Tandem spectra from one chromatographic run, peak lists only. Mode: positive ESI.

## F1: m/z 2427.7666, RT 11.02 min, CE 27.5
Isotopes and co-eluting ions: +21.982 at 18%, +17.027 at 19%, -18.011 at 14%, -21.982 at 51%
184.074=19
198.089=9
577.519=5
599.501=11
625.519=8
627.538=10
649.519=100
650.521=26
723.496=7
773.512=50
774.519=11
782.573=8
832.586=52
833.593=16

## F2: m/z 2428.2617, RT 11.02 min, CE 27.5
184.074=14
198.090=10
341.307=6
599.499=10
627.540=8
649.519=100
650.523=24
723.497=7
773.513=46
774.510=10
782.575=7
808.592=6
832.584=47
833.589=15

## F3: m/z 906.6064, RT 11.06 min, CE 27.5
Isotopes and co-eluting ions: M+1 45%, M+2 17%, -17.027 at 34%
91.947=64
91.954=100
192.062=32
502.382=30
513.149=31
569.220=34
622.004=34
891.300=32

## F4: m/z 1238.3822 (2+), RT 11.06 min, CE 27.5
489.239=5
627.536=10
628.537=5
649.518=100
649.623=4
650.522=63
651.527=15
773.512=47
774.516=27
775.523=7
832.585=47
833.589=25
834.598=11
1930.320=5

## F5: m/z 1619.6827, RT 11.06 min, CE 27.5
125.000=3
146.982=11
184.074=100
198.090=3
625.517=8
626.526=4
649.518=14
650.524=9
749.519=3
773.513=7
774.521=4
810.601=6
832.589=2
833.594=3

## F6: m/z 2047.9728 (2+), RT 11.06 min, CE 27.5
625.513=8
649.518=100
650.524=23
749.519=11
773.512=57
774.323=7
774.522=24
808.574=9
809.588=9
832.584=83
833.597=30
834.601=10
3716.305=10

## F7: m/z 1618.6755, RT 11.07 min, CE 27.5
146.982=54
184.074=14
198.090=8
341.307=4
603.537=14
625.519=58
627.535=7
649.518=100
650.520=16
749.512=31
773.511=37
774.520=6
808.584=25
832.586=26

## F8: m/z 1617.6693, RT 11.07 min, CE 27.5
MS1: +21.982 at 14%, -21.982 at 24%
146.982=49
184.074=32
507.247=7
507.312=11
603.536=13
625.518=49
627.536=11
649.518=100
650.529=12
749.511=26
773.513=46
808.588=24
832.586=28
842.094=6

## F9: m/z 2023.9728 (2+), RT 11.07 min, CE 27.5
625.520=37
626.525=12
649.519=100
650.526=30
749.516=27
750.519=12
773.510=55
774.520=17
808.585=48
809.584=17
832.586=95
833.591=30
834.602=14
3974.952=8

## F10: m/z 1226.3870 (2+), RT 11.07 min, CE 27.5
603.539=11
625.518=38
626.525=18
627.538=11
649.517=100
650.521=57
651.532=17
749.519=19
773.511=46
774.516=28
808.585=28
809.590=13
832.589=48
833.586=22

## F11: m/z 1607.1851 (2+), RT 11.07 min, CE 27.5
577.522=55
603.538=19
625.519=89
626.524=34
649.518=67
650.516=34
749.512=65
750.523=23
773.517=33
774.522=22
808.583=100
809.590=36
832.587=54
833.587=25

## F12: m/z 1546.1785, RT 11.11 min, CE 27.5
125.000=3
184.074=100
198.090=2
760.586=3
786.606=3

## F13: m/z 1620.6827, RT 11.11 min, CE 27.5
125.000=3
146.982=4
184.074=100
198.090=2
625.516=3
626.528=1
627.524=1
649.529=2
650.523=2
651.533=3
749.514=1
808.594=1
810.606=3
834.607=1

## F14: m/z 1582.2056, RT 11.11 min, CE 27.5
125.000=3
146.982=4
158.582=1
184.074=100
184.098=2
185.076=2
419.502=2
625.523=5
723.484=2
808.582=3

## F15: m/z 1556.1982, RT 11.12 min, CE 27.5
125.000=2
184.074=100
185.076=2
227.206=2
257.125=2
526.715=3
770.611=3
828.039=3
888.450=4
1422.225=4

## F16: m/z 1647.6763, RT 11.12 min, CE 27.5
146.982=9
184.074=100
242.262=6
249.068=6
309.805=6
315.762=7
372.462=6
467.225=6
625.518=11
673.296=8
808.591=8
824.165=7
878.543=8
1099.816=8

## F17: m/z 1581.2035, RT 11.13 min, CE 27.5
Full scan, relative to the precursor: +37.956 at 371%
116.341=2
124.999=3
143.692=3
146.982=4
179.446=3
184.074=100
185.078=4
220.662=3
264.471=3
331.758=3
471.387=4
539.321=4
551.663=4
1344.546=5

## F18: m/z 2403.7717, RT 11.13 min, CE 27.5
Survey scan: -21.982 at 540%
170.504=10
176.516=13
179.001=12
184.074=100
215.196=12
279.430=13
335.452=15
361.233=16
625.524=26
722.813=20
749.511=18
1544.068=22
1586.024=21
2144.894=22

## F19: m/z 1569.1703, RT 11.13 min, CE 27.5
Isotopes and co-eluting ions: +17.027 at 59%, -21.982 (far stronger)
126.555=3
146.983=5
184.074=100
237.676=4
239.913=4
243.998=4
396.992=5
461.321=4
599.503=6
771.708=6
777.046=6

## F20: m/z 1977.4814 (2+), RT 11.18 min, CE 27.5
603.535=13
625.519=60
626.522=23
749.512=57
750.515=24
786.603=52
787.606=20
808.585=100
809.588=45
810.597=11
1572.200=8
1573.190=7
1594.199=7
1595.199=7

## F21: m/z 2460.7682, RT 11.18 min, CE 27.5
184.074=100
185.077=2
198.089=2
786.601=12
787.603=2
923.063=1
1191.718=1
1298.521=1
1897.277=1

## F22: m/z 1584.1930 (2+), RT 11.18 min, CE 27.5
502.331=16
506.363=12
603.535=20
604.543=8
625.519=94
626.524=31
749.511=74
750.517=34
786.603=49
787.605=20
800.617=7
808.584=100
809.586=48
810.591=9

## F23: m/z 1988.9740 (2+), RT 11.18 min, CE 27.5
603.538=14
604.541=7
625.519=75
626.522=32
627.529=8
749.513=64
750.514=36
751.520=5
786.604=10
808.585=100
809.588=57
810.592=17
832.593=5
1594.181=5

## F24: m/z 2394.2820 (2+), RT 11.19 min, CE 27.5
603.537=15
625.519=61
626.522=31
649.525=12
749.512=48
750.514=26
775.540=9
787.608=8
808.587=100
809.589=54
810.594=15
832.590=11
833.592=8
3154.103=8

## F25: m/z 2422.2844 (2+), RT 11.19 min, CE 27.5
625.523=30
749.514=35
786.605=46
808.588=100
809.594=32
1055.720=17
1549.573=19
3624.991=25

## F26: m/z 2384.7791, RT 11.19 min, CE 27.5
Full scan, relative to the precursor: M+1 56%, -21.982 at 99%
184.074=100
185.077=5
198.089=5
625.519=11
626.522=8
627.525=3
749.511=7
750.516=5
751.520=2
786.600=7
787.610=3
808.588=5
809.592=6
810.599=5

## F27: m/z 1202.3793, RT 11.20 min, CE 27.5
86.097=33
91.950=30
146.982=100
184.074=18
462.088=10
603.542=10
604.545=11
625.520=60
626.525=28
749.508=23
750.514=15
808.583=14
809.590=9
826.979=9

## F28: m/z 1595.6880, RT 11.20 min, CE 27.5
146.982=37
184.074=100
198.089=6
465.239=3
603.537=12
604.541=7
625.519=47
626.522=36
627.526=3
749.512=23
750.516=18
808.585=19
809.589=18
810.598=3

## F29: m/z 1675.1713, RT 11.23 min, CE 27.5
125.000=4
184.074=100
786.602=3

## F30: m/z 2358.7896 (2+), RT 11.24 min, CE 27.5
524.373=1
603.542=1
625.521=1
786.603=100
787.606=21
788.611=1
800.612=6
1478.643=1
1572.200=28
1573.200=13
4618.028=1

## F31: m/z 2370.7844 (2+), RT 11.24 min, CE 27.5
603.536=11
625.519=51
626.522=22
749.512=53
750.515=23
786.603=51
787.606=23
808.585=100
809.589=51
810.597=14
1572.190=10
1573.208=9
1594.191=11
1595.186=11

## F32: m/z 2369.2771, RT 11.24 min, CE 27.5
184.074=100
184.098=2
185.077=4
198.090=7
603.534=6
604.542=1
625.518=27
626.521=6
749.511=18
750.520=4
786.604=7
787.604=3
808.585=30
809.587=6

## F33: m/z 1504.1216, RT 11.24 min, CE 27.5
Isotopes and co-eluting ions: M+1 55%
107.003=1
110.471=1
118.667=1
125.001=2
184.074=100
401.610=1
463.793=1
573.622=1
786.594=3
990.980=1
1318.016=1

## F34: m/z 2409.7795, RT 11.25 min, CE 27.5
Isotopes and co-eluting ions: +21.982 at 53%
182.996=4
184.074=100
192.613=5
223.547=4
507.086=7
507.157=9
613.339=6
690.158=6
786.601=7
808.597=8
1415.112=7

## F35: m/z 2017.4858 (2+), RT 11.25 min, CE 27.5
294.345=12
316.814=12
557.085=11
650.934=12
786.604=100
787.608=31
1527.157=17
1572.187=31
1573.218=17
1800.009=16

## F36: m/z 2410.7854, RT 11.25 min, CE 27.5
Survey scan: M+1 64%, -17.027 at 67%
184.074=100
185.077=4
198.090=3
323.916=2
514.383=3
554.946=2
619.983=3
625.517=2
639.601=3
752.356=2
786.607=8
787.611=4
1545.882=3
2025.247=3

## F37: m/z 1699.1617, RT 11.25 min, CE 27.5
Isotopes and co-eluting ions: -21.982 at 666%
146.982=42
173.002=16
184.074=100
206.076=16
229.115=16
318.117=19
543.450=28
619.819=24
625.516=38
626.522=50
750.503=29
901.586=26
1544.059=28
1645.745=30

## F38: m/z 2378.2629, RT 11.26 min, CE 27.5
184.074=100
198.090=22
502.330=28
506.360=23
603.539=16
625.523=15
749.523=11
786.608=8
805.581=11
806.079=12
808.582=18
1198.376=14
1198.886=13
1199.378=11

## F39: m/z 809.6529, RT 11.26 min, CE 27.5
81.070=3
86.097=32
87.100=3
91.951=3
95.086=3
109.102=2
146.982=100
147.986=5
184.074=52
603.534=2
604.540=18
625.519=6
626.522=46
750.515=9

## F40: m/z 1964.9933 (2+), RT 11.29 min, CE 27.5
524.372=2
603.532=1
786.603=100
787.607=28
788.610=3
800.617=4
801.615=2
808.580=1
969.662=1
1572.202=19
1572.826=1
1573.203=15
1574.190=3
2038.580=1

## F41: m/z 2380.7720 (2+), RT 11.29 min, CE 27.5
465.239=2
603.536=13
604.543=2
625.518=57
626.522=13
749.512=54
750.515=13
751.519=1
800.618=4
808.585=100
809.588=28
810.599=2
1594.186=9
1595.187=6

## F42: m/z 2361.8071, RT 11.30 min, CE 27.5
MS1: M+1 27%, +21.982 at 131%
184.074=100
185.078=10
186.079=3
198.090=2
625.523=3
749.515=2
786.604=6
787.609=6
788.613=2
808.594=2
809.589=1

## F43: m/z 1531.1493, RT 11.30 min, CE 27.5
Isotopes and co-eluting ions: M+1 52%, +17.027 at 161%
125.000=3
128.217=1
147.227=1
151.160=1
154.990=1
184.074=100
185.078=6
450.255=2
629.558=1
719.154=1
909.924=1
1122.889=1

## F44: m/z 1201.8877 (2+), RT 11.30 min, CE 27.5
184.074=3
198.090=3
465.239=3
603.537=29
604.541=7
625.518=100
626.522=30
627.524=2
749.511=58
750.514=19
779.264=2
808.585=65
809.588=28
1974.767=2

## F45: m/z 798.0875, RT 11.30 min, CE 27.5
86.097=4
91.953=1
125.000=1
184.074=100
185.077=2

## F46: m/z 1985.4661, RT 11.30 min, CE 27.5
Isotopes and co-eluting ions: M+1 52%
184.074=100
198.090=43
502.332=77
503.334=18
506.361=55
507.367=21
603.537=33
663.948=20
805.579=21
806.086=19
806.588=19
824.548=32
1198.876=29
1199.383=19

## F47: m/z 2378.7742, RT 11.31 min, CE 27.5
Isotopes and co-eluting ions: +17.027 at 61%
184.074=100
198.089=25
502.331=28
506.360=19
603.536=19
625.517=31
626.525=10
749.517=22
786.599=9
805.582=11
808.589=30
809.592=12
1109.839=9
1199.377=13

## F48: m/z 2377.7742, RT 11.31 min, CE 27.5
184.074=100
198.089=24
502.328=26
506.363=21
603.539=13
625.521=30
626.521=10
749.516=16
805.574=11
806.083=11
808.588=29
824.550=10
1198.365=9
1198.875=17

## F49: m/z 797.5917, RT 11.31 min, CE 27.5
56.048=1
67.000=1
86.097=5
91.953=6
125.001=3
184.074=100
185.078=12
233.030=1
335.779=2
502.331=2

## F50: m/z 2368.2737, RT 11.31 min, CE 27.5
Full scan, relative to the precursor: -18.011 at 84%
184.074=100
198.090=9
599.505=6
603.537=15
604.543=4
625.517=40
625.603=4
626.522=14
723.497=7
749.515=28
750.518=11
786.609=10
808.588=33
809.592=11

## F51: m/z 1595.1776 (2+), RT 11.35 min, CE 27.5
465.239=4
603.537=23
604.540=11
625.519=100
626.522=52
627.525=2
749.512=76
750.515=42
751.525=2
800.619=2
808.585=98
809.589=65
810.592=3
1595.188=3

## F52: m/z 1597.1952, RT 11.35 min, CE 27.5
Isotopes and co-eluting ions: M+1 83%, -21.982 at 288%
125.000=3
146.982=7
184.074=100
185.077=5
198.090=3
625.519=7
626.522=6
627.524=4
749.514=2
750.514=4
751.518=2
808.587=2
809.590=3
810.596=4

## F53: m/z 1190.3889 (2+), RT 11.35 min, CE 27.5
184.074=100
502.334=6
603.534=8
625.520=23
626.524=10
657.398=4
749.513=21
750.514=7
786.604=12
808.582=24
809.586=7
1256.824=4
1339.429=5
1445.765=4

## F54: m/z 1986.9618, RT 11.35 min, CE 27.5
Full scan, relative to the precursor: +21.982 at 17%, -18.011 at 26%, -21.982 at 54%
146.982=38
184.074=18
198.090=14
465.233=4
502.329=5
603.535=26
604.538=4
625.518=100
625.620=6
626.524=11
749.512=57
750.514=6
808.585=73
809.592=6

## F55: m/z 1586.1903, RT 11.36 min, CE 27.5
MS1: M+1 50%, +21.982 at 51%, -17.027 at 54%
125.000=4
146.982=14
184.074=100
185.077=9
198.089=4
502.331=3
603.540=6
625.519=17
626.522=9
749.512=9
750.515=5
786.612=2
808.588=7
809.595=6

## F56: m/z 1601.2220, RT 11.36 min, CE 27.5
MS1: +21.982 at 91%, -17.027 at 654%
125.000=3
146.982=6
184.074=100
185.077=14
186.079=5
198.089=4
502.334=8
503.340=3
603.556=2
625.519=6
626.525=3
695.192=2
767.805=2
1308.872=3

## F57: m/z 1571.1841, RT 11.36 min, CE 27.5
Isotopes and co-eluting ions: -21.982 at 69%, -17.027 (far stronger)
125.000=3
184.074=100
185.077=1
198.090=2
786.604=5

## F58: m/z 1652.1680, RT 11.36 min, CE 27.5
116.259=1
125.000=4
175.597=2
184.074=100
185.077=7
191.446=2
282.318=2
311.010=2
319.856=2
364.590=2
400.671=2
1280.217=3
1425.475=3

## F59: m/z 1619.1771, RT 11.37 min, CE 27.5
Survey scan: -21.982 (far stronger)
146.982=100
184.074=55
230.044=19
619.581=20
625.517=67
626.524=52
649.515=97
650.529=51
749.514=35
773.511=29
774.512=32
808.585=33
809.589=28
1466.512=24

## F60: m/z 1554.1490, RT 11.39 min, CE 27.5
125.000=3
184.074=100
185.077=6
786.604=3
787.605=3

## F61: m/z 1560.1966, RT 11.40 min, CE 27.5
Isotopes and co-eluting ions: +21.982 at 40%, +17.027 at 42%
125.000=3
184.050=1
184.074=100
185.077=1
198.089=2
577.615=1
649.519=1
715.414=1
724.115=1
772.996=1
774.600=2
786.604=2

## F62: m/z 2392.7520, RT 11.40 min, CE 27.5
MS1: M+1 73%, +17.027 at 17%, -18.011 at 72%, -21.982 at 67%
184.074=72
198.090=16
414.890=9
507.301=19
603.535=21
604.539=12
625.519=100
626.524=33
649.521=16
749.510=67
750.518=18
808.583=78
809.586=24
1307.500=11

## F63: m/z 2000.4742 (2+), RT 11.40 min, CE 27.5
603.535=19
625.518=70
626.523=25
649.524=12
650.527=8
749.511=57
750.516=24
773.518=8
808.585=100
809.587=36
810.598=6
832.586=12
833.601=8
834.600=6

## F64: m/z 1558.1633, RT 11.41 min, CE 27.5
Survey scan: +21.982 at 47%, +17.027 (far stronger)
125.000=5
164.009=3
184.074=100
185.078=17
186.079=7
385.562=2
470.190=2
503.000=2
525.138=2
547.238=2
649.520=13
677.928=3
790.532=4
1259.110=3

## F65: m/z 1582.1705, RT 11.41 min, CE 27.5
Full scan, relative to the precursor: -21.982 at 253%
146.982=27
184.074=100
185.077=9
198.090=6
352.270=5
599.507=7
603.538=8
625.517=35
626.522=8
749.515=18
808.584=11
809.587=6
839.879=5
971.564=5

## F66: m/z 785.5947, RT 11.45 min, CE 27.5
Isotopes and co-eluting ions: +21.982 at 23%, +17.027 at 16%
86.097=3
91.953=4
125.001=1
142.892=1
184.074=100
185.078=3
272.211=1
582.454=1
629.339=1
631.590=1
644.306=1
687.874=1

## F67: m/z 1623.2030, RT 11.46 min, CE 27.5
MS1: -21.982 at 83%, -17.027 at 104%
125.000=4
146.982=10
184.074=100
185.077=7
198.089=4
507.065=4
625.523=10
626.524=5
749.520=5
808.589=6
837.631=3
873.426=3
1233.889=4
1594.785=4

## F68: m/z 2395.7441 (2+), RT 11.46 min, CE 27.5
387.357=6
442.180=6
507.267=10
603.540=16
625.520=61
626.526=22
749.513=49
750.516=25
808.587=100
809.589=54
810.594=9
812.521=10
827.925=7
2876.654=10

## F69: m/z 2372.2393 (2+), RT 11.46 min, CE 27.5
603.532=14
625.519=61
626.526=18
749.512=47
750.521=18
782.575=9
786.603=22
808.583=100
809.586=44
810.592=9
1596.172=10
1660.477=9
3100.883=9
3105.811=9

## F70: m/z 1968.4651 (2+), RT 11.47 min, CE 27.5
507.245=10
603.544=10
625.523=58
626.523=20
687.590=10
695.764=10
749.514=57
750.515=19
786.601=36
787.612=15
808.582=100
809.585=49
1375.484=12
1598.048=14

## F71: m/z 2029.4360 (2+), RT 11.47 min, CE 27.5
554.265=9
603.541=8
625.522=72
626.525=22
749.516=49
750.520=22
786.607=11
808.587=100
809.591=32
878.008=10
2328.067=12
3273.728=12
3660.180=12
3763.017=13

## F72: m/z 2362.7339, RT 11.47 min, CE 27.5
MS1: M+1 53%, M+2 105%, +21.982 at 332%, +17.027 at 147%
165.530=8
184.074=100
203.555=7
448.531=12
625.516=68
626.524=29
749.512=46
750.513=18
808.587=55
871.937=12
885.031=17
1479.323=15

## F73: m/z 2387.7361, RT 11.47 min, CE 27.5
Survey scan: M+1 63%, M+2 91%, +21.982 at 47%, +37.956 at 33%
184.074=57
603.540=27
604.546=17
625.522=100
626.528=46
627.531=28
749.510=60
750.522=43
808.586=73
809.598=42
813.527=16
2012.411=17
2178.991=15
2348.738=16

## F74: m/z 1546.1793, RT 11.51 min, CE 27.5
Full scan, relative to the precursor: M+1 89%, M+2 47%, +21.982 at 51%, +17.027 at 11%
125.000=2
184.074=100
184.098=1
185.077=1
286.280=1
351.034=1
466.116=1
601.941=2
663.381=1
760.586=3
786.606=3
842.027=1
1310.249=1

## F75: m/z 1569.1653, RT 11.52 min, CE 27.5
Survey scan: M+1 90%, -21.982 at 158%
146.982=100
184.074=99
534.799=14
599.499=73
603.537=18
604.540=28
625.520=62
626.524=40
723.496=18
724.502=22
749.513=30
750.523=33
782.579=26
808.587=34

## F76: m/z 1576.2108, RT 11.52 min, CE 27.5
125.000=4
146.982=25
184.074=100
185.078=18
186.078=7
465.237=3
603.535=14
616.388=3
625.519=50
626.527=7
749.510=27
788.604=3
808.586=23
1038.997=3

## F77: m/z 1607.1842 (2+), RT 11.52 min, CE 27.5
603.541=20
625.517=82
626.521=41
637.520=14
749.511=70
750.518=27
761.517=13
772.574=12
773.502=12
808.584=100
809.592=52
820.594=22
821.594=13
2152.785=11

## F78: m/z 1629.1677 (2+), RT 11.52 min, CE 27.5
276.600=5
477.206=6
508.796=7
603.542=17
604.543=7
625.518=67
626.525=22
749.510=49
750.518=23
751.523=6
772.565=8
808.585=100
809.591=34
2573.737=8

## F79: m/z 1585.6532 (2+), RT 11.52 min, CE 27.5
502.331=15
532.767=16
625.516=75
626.526=21
749.512=68
750.515=24
786.608=40
787.610=20
798.605=23
799.612=17
808.586=100
809.594=44
1124.673=16
2800.193=15

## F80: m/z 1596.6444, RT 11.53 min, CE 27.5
146.982=36
184.074=100
198.090=5
603.536=10
604.542=9
625.519=35
626.521=37
627.525=14
749.513=16
750.515=23
751.517=9
808.587=13
809.588=18
810.592=11

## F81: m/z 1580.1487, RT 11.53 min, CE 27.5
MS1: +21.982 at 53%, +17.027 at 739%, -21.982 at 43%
124.692=4
146.122=4
146.982=12
160.677=4
163.712=4
184.074=100
185.078=6
439.407=6
503.516=6
610.554=8
625.524=11
626.521=12
632.491=8
808.592=7

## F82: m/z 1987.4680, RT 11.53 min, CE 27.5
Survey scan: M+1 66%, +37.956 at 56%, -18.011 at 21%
146.982=58
184.074=25
198.089=14
284.931=11
407.421=13
438.402=11
603.540=19
625.519=100
626.527=33
749.511=74
750.518=25
808.590=75
809.588=27
926.863=14

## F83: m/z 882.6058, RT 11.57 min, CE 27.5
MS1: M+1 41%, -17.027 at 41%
76.904=12
91.953=100
104.972=12
153.982=13
311.203=13
467.812=15
506.808=18
654.016=14
657.281=14

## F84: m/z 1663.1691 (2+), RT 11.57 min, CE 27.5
235.834=4
603.538=19
604.541=8
625.519=68
626.527=38
749.511=60
750.514=31
808.586=100
809.589=83

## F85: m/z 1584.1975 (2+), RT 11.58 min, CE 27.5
315.828=19
356.664=17
509.192=24
613.522=27
625.519=100
626.525=42
663.204=19
749.513=97
750.520=32
786.603=67
798.614=38
808.587=79
809.593=77
1518.508=24

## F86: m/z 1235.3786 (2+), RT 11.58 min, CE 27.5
312.631=4
387.370=4
409.305=4
481.984=4
603.538=20
604.542=8
625.520=99
626.523=27
749.510=74
750.513=22
808.586=100
809.585=33
887.376=5
2152.456=7

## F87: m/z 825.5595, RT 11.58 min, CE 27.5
86.097=6
91.952=2
162.956=5
184.074=100
185.078=12
766.487=1

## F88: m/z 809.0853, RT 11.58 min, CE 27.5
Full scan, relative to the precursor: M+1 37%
81.070=3
86.097=38
91.952=9
95.086=4
109.102=2
146.982=100
184.074=31
465.239=4
603.537=15
604.536=5
625.518=45
626.523=14
749.512=11
750.510=2

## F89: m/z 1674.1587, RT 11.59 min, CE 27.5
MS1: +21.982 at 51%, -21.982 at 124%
146.982=82
184.074=34
261.271=23
317.581=26
603.541=35
625.520=100
626.520=58
715.430=27
749.507=29
750.515=36
761.521=29
808.594=43
861.823=30
1281.067=29

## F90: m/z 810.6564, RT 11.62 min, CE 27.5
86.097=6
125.000=1
146.982=5
184.074=100
185.078=2
627.524=2

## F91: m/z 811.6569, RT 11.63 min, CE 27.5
86.097=5
91.951=2
125.000=1
146.982=2
184.074=100
185.077=13

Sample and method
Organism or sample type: Mus musculus
Acquired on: Thermo Q Exactive Orbitrap
Treatment: vehicle
Material: blood plasma
Medium: linoleic acid-enriched diet
This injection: diet: LA; sample source: Plasma; chromatography: Reversed phase; Thermo Acclaim C30 (150 x 2.1mm,3um)
Dataset: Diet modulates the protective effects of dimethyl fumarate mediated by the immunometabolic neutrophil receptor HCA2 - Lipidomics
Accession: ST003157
